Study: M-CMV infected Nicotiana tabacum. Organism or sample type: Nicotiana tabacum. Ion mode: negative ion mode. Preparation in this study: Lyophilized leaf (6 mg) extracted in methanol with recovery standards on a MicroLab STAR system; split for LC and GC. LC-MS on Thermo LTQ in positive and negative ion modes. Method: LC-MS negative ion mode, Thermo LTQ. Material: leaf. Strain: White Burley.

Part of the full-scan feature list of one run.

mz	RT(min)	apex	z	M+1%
257.1	2.50	8.7e2	-	-
270.3	2.50	7.2e2	-	-
484.8	2.50	7.0e2	-	-
527.2	2.50	6.9e2	-	-
699.3	2.50	6.5e2	-	-
424.1	2.50	6.4e2	-	-
417.3	2.50	2.4e3	-	-
418.4	2.50	1.2e3	-	-
391.1	2.50	8.9e2	-	-
552.9	2.50	8.0e2	-	-
275.0	2.50	7.7e2	-	-
416.5	2.51	1.2e3	-	-
554.3	2.51	7.4e2	-	-
521.1	2.52	1.8e3	-	-
82.4	2.52	1.2e3	-	-
457.1	2.52	7.2e2	-	-
352.8	2.53	5.8e3	-	-
191.0	2.53	4.8e3	-	-
522.2	2.53	9.8e2	1	44
236.1	2.53	7.3e2	-	-
654.4	2.53	7.0e2	-	-
244.6	2.54	1.3e3	-	-
356.1	2.54	1.1e3	-	-
415.6	2.54	7.7e2	-	-
267.1	2.54	6.4e2	-	-
335.1	2.54	6.5e2	-	-
344.3	2.55	1.9e3	-	-
272.5	2.55	7.3e2	-	-
367.2	2.56	3.6e3	1	20
433.3	2.56	1.7e3	-	-
326.8	2.56	1.1e3	-	-
366.6	2.56	1.1e3	-	-
432.3	2.56	9.8e2	-	-
504.2	2.56	7.4e2	-	-
439.2	2.56	7.0e2	-	-
240.1	2.56	6.5e2	-	-
361.1	2.57	3.4e3	1	25
397.1	2.57	1.4e3	-	-
365.3	2.57	7.9e2	-	-
320.1	2.58	3.5e3	-	-
285.2	2.58	2.4e3	-	-
357.2	2.58	1.7e3	-	-
286.1	2.58	1.0e3	-	-
329.2	2.58	8.3e2	-	-
261.0	2.59	8.5e2	-	-
344.9	2.59	6.9e2	-	-
819.7	2.59	3.9e3	-	-
499.3	2.59	1.6e3	-	-
419.1	2.60	8.3e2	-	-
406.3	2.60	8.0e2	-	-
803.3	2.60	7.9e2	-	-
816.4	2.61	1.9e3	1	43
403.2	2.61	1.8e3	1	37
405.2	2.61	1.3e3	-	-
515.0	2.61	1.1e3	-	-
132.1	2.62	4.3e3	-	-
830.4	2.63	1.6e3	1	51
442.2	2.63	1.5e3	1	34
275.9	2.63	1.1e3	-	-
305.1	2.63	6.6e2	-	-
254.5	2.63	3.6e3	-	-
263.1	2.63	1.8e3	-	-
567.1	2.63	1.0e3	1	53
429.1	2.63	8.4e2	-	-
278.4	2.63	7.2e2	-	-
366.9	2.63	7.0e2	-	-
472.9	2.63	7.0e2	-	-
265.0	2.63	6.8e2	-	-
447.1	2.63	6.7e2	-	-
371.2	2.64	5.8e3	1	23
342.1	2.64	1.1e3	-	-
239.0	2.64	9.9e2	-	-
388.5	2.64	9.7e2	-	-
463.3	2.65	2.5e3	-	-
190.9	2.66	4.4e3	-	-
311.0	2.66	3.5e3	-	-
178.3	2.66	2.7e3	-	-
258.8	2.66	1.2e3	-	-
788.2	2.66	1.2e3	1	52
251.2	2.66	8.4e2	-	-
282.3	2.66	7.2e2	-	-
559.2	2.66	6.7e2	-	-
301.1	2.67	9.4e2	-	-
484.2	2.67	8.4e2	-	-
335.2	2.67	7.8e2	-	-
689.0	2.67	6.7e2	-	-
365.2	2.67	1.7e3	-	-
156.2	2.67	1.3e3	-	-
525.9	2.67	7.3e2	-	-
481.2	2.68	2.5e3	1	42
467.3	2.68	1.3e3	-	-
359.2	2.68	1.2e3	-	-
341.2	2.68	1.1e3	-	-
518.3	2.68	9.2e2	-	-
287.0	2.68	6.7e2	-	-
431.2	2.69	5.0e3	1	17
571.4	2.69	7.5e2	1	47
393.0	2.69	7.2e2	-	-
337.8	2.70	1.1e3	-	-
488.2	2.70	9.7e2	-	-
418.3	2.70	7.4e2	-	-
437.1	2.70	7.3e2	-	-
235.0	2.71	4.5e3	-	-
358.5	2.71	6.8e2	-	-
682.1	2.71	6.5e2	-	-
236.7	2.71	3.4e3	-	-
305.0	2.71	2.8e3	1	20
415.1	2.71	2.3e3	1	32
619.0	2.71	2.2e3	1	44
683.4	2.71	1.5e3	-	-
271.2	2.71	1.0e3	-	-
156.0	2.71	7.5e2	-	-
261.1	2.72	2.7e3	-	-
457.3	2.72	6.7e2	-	-
495.3	2.73	8.1e2	-	-
250.1	2.74	1.0e3	-	-
417.3	2.75	1.3e3	-	-
755.4	2.75	8.5e2	-	-
160.3	2.76	2.9e3	-	-
175.0	2.76	1.9e3	-	-
387.3	2.76	1.2e3	-	-
258.7	2.76	1.1e3	-	-
517.0	2.76	1.1e3	-	-
340.6	2.76	8.0e2	-	-
549.1	2.76	6.7e2	-	-
470.9	2.76	2.2e3	-	-
769.4	2.76	1.8e3	1	38
350.3	2.76	8.8e2	-	-
351.3	2.76	8.3e2	-	-
389.1	2.76	8.1e2	-	-
424.8	2.76	7.5e2	-	-
347.1	2.77	1.3e3	-	-
521.2	2.77	7.1e2	-	-
548.2	2.77	6.7e2	-	-
501.0	2.78	2.7e3	1	32
367.3	2.78	1.9e3	-	-
670.3	2.78	1.1e3	1	62
671.2	2.78	6.9e2	-	-
449.2	2.79	4.4e3	1	18
441.0	2.79	1.7e3	-	-
510.3	2.79	7.4e2	-	-
224.1	2.80	1.9e3	-	-
395.1	2.80	1.5e3	1	39
206.3	2.80	1.3e3	-	-
563.3	2.80	9.0e2	1	46
788.3	2.80	9.2e2	-	-
388.4	2.80	8.2e2	-	-
279.2	2.80	7.9e2	-	-
272.6	2.80	7.6e2	-	-
174.1	2.80	6.4e2	-	-
250.8	2.81	2.2e3	-	-
698.2	2.81	1.6e3	1	57
403.0	2.81	1.5e3	-	-
719.2	2.81	7.0e2	-	-
258.2	2.81	6.4e2	-	-
514.3	2.82	9.8e2	-	-
503.0	2.82	9.0e2	-	-
317.2	2.82	8.7e2	-	-
515.1	2.83	2.2e3	1	24
417.2	2.83	1.0e3	-	-
160.2	2.84	1.6e3	-	-
453.3	2.84	1.2e3	1	38
425.2	2.84	1.0e3	-	-
468.6	2.84	8.9e2	-	-
687.5	2.84	6.9e2	-	-
538.2	2.84	6.7e2	-	-
536.9	2.84	2.3e3	-	-
394.2	2.84	9.7e2	-	-
506.1	2.84	6.9e2	-	-
206.7	2.85	2.1e3	-	-
443.3	2.85	1.2e3	1	33
507.2	2.85	1.0e3	1	47
389.1	2.85	9.9e2	-	-
344.7	2.85	7.9e2	-	-
319.6	2.85	7.2e2	-	-
265.0	2.85	6.8e2	-	-
263.0	2.86	3.8e3	-	-
303.1	2.86	2.0e3	1	23
247.0	2.86	1.5e3	-	-
442.2	2.86	1.4e3	-	-
264.2	2.86	1.3e3	-	-
413.1	2.86	1.1e3	-	-
526.5	2.86	7.6e2	-	-
434.7	2.86	6.4e2	-	-
472.7	2.87	5.6e3	-	-
435.2	2.87	1.7e3	-	-
373.0	2.87	1.4e3	-	-
701.2	2.87	1.3e3	-	-
474.1	2.87	1.2e3	-	-
479.4	2.87	1.0e3	-	-
649.3	2.87	9.8e2	1	40
458.4	2.87	8.2e2	-	-
475.0	2.87	7.8e2	-	-
499.0	2.88	3.0e3	-	-
670.4	2.88	1.2e3	-	-
498.4	2.88	1.0e3	-	-
593.1	2.88	7.9e2	-	-
455.4	2.88	6.5e2	-	-
692.7	2.88	6.5e2	-	-
836.9	2.89	2.5e3	-	-
250.3	2.89	2.0e3	-	-
222.3	2.89	1.8e3	-	-
266.9	2.89	1.2e3	-	-
156.2	2.89	9.8e2	-	-
431.1	2.89	7.7e2	-	-
708.4	2.89	7.4e2	-	-
722.2	2.89	6.8e2	1	60
477.4	2.89	6.4e2	-	-
836.4	2.89	7.4e2	-	-
387.0	2.90	5.1e3	1	28
430.5	2.90	2.1e3	-	-
228.9	2.90	2.0e3	-	-
299.1	2.90	1.6e3	-	-
386.3	2.90	1.1e3	-	-
450.1	2.90	1.1e3	-	-
409.2	2.90	7.9e2	-	-
893.3	2.91	7.3e2	-	-
296.0	2.92	2.5e3	-	-
379.2	2.92	1.2e3	-	-
373.0	2.92	1.2e3	-	-
495.1	2.92	1.1e3	-	-
300.2	2.92	9.2e2	-	-
689.3	2.92	7.4e2	-	-
298.1	2.92	6.7e2	-	-
243.2	2.92	2.4e3	-	-
263.0	2.92	2.2e3	-	-
640.0	2.92	2.1e3	-	-
453.1	2.92	1.8e3	1	29
493.4	2.92	1.6e3	-	-
855.1	2.92	1.6e3	-	-
378.1	2.92	1.2e3	-	-
329.1	2.92	1.1e3	-	-
496.4	2.92	1.1e3	-	-
455.1	2.92	1.1e3	-	-
663.3	2.92	1.1e3	-	-
309.2	2.92	8.4e2	-	-
362.2	2.92	8.0e2	-	-
655.4	2.92	7.9e2	-	-
317.8	2.92	7.5e2	-	-
821.0	2.93	4.7e3	1	49
284.1	2.93	4.3e3	-	-
245.0	2.93	3.9e3	-	-
819.0	2.93	3.7e3	1	39
638.2	2.93	3.0e3	-	-
363.2	2.93	2.4e3	-	-
842.2	2.93	1.5e3	-	-
235.2	2.93	1.4e3	-	-
839.2	2.93	1.3e3	1	69
343.2	2.93	1.3e3	-	-
645.2	2.93	1.1e3	-	-
331.7	2.93	9.7e2	-	-
360.0	2.93	8.9e2	-	-
311.2	2.93	8.4e2	-	-
510.2	2.93	8.3e2	-	-
380.2	2.93	6.9e2	-	-
82.1	2.93	6.7e2	-	-
303.3	2.93	6.4e2	-	-
503.8	2.93	6.4e2	-	-
437.2	2.94	4.2e3	1	36
622.3	2.94	3.9e3	1	26
261.9	2.94	2.3e3	-	-
607.4	2.94	2.2e3	1	45
285.0	2.94	2.1e3	-	-
245.9	2.94	1.9e3	-	-
439.2	2.94	1.8e3	-	-
451.1	2.94	1.8e3	-	-
238.0	2.94	1.6e3	-	-
293.2	2.94	1.6e3	-	-
843.2	2.94	1.4e3	-	-
642.0	2.94	1.3e3	-	-
315.2	2.94	1.3e3	-	-
644.2	2.94	1.2e3	-	-
373.6	2.94	1.1e3	-	-
361.3	2.94	7.9e2	-	-
534.5	2.94	7.4e2	-	-
469.0	2.94	4.9e3	-	-
467.3	2.94	3.0e3	-	-
216.2	2.94	2.1e3	-	-
272.1	2.94	1.5e3	-	-
841.1	2.94	1.4e3	-	-
858.9	2.94	8.6e2	1	45
543.3	2.94	7.9e2	-	-
305.1	2.95	1.4e3	-	-
385.1	2.95	1.3e3	-	-
322.1	2.95	9.1e2	-	-
464.2	2.96	1.1e3	-	-
316.0	2.96	9.3e2	-	-
265.0	2.96	8.1e2	-	-
740.2	2.96	7.1e2	-	-
350.8	2.97	1.9e3	-	-
465.3	2.97	8.2e2	-	-
533.1	2.97	7.4e2	-	-
414.4	2.98	4.3e3	1	29
222.6	2.98	2.6e3	-	-
794.8	2.98	7.2e2	-	-
506.4	2.98	6.9e2	-	-
427.1	2.98	2.7e3	1	26
519.2	2.98	1.3e3	1	51
764.5	2.98	1.0e3	1	56
719.1	2.98	1.0e3	-	-
539.2	2.98	9.8e2	1	44
726.9	2.98	7.5e2	-	-
499.0	2.99	3.1e3	1	25
855.4	2.99	1.4e3	-	-
293.1	2.99	1.4e3	-	-
340.1	2.99	7.1e2	-	-
747.2	2.99	6.9e2	-	-
317.4	2.99	6.4e2	-	-
593.3	3.00	2.8e3	-	-
481.0	3.00	2.1e3	-	-
372.9	3.00	1.0e3	-	-
334.5	3.00	9.9e2	-	-
628.9	3.00	6.4e2	-	-
331.1	3.01	3.7e3	1	32
247.1	3.01	8.6e2	-	-
353.1	3.01	8.3e2	-	-
263.0	3.01	7.6e2	-	-
381.2	3.01	6.4e2	-	-
449.2	3.02	1.7e3	-	-
411.2	3.02	9.3e2	-	-
278.3	3.02	8.0e2	-	-
197.1	3.03	1.6e3	-	-
341.0	3.03	1.0e3	1	36
258.9	3.03	1.1e3	-	-
279.1	3.03	8.0e2	-	-
477.3	3.03	7.2e2	-	-
222.9	3.04	2.7e3	-	-
621.1	3.04	1.9e3	-	-
224.1	3.04	1.3e3	-	-
374.4	3.04	9.5e2	-	-
299.1	3.05	1.1e3	-	-
413.1	3.05	9.8e2	-	-
754.4	3.05	6.7e2	-	-
188.2	3.06	1.5e3	-	-
408.2	3.06	8.3e2	-	-
221.0	3.07	1.7e3	-	-
616.4	3.07	6.9e2	-	-
485.3	3.07	4.3e3	1	35
368.9	3.07	2.8e3	1	28
368.1	3.07	1.2e3	-	-
231.0	3.07	1.1e3	-	-
324.1	3.07	8.2e2	-	-
248.2	3.07	8.1e2	-	-
233.1	3.07	7.7e2	-	-
684.3	3.08	2.9e3	-	-
263.1	3.08	1.2e3	-	-
551.4	3.08	1.2e3	-	-
670.3	3.08	1.1e3	1	41
428.8	3.08	1.1e3	-	-
615.3	3.08	9.6e2	-	-
448.3	3.09	1.7e3	-	-
421.3	3.09	1.2e3	-	-
417.5	3.09	1.1e3	-	-
491.1	3.09	7.7e2	1	40
407.3	3.09	7.3e2	-	-
342.8	3.09	6.5e2	-	-
649.5	3.09	6.5e2	-	-
579.0	3.09	6.4e2	-	-
445.2	3.10	3.1e3	1	22
249.1	3.10	2.4e3	-	-
417.3	3.10	1.5e3	-	-
724.4	3.10	1.3e3	-	-
350.7	3.10	9.4e2	-	-
437.5	3.10	9.4e2	-	-
740.2	3.10	8.3e2	-	-
484.5	3.10	8.0e2	-	-
467.1	3.10	7.9e2	-	-
741.5	3.10	7.5e2	-	-
711.3	3.10	6.8e2	-	-
234.5	3.11	8.1e2	-	-
730.2	3.11	7.8e2	-	-
391.2	3.11	6.6e2	-	-
645.1	3.12	3.2e3	1	30
683.1	3.12	9.8e2	-	-
732.2	3.12	7.4e2	1	55
281.1	3.12	1.1e3	-	-
272.9	3.12	9.2e2	-	-
767.1	3.12	8.1e2	-	-
456.7	3.12	7.1e2	-	-
160.1	3.13	1.8e3	-	-
480.4	3.13	1.4e3	-	-
435.3	3.13	1.1e3	-	-
317.1	3.13	1.1e3	-	-
428.3	3.13	8.0e2	-	-
482.3	3.13	8.0e2	-	-
84.1	3.13	7.5e2	-	-
651.2	3.13	6.7e2	-	-
430.3	3.14	4.4e3	-	-
479.3	3.14	2.6e3	-	-
225.1	3.14	2.0e3	-	-
552.9	3.14	1.8e3	1	49
869.4	3.14	1.7e3	-	-
450.1	3.14	1.7e3	-	-
409.3	3.14	1.4e3	-	-
471.2	3.14	1.4e3	1	36
261.1	3.14	1.0e3	-	-
423.1	3.14	8.8e2	-	-
217.0	3.14	7.5e2	-	-
206.9	3.15	3.4e3	-	-
214.2	3.15	2.9e3	-	-
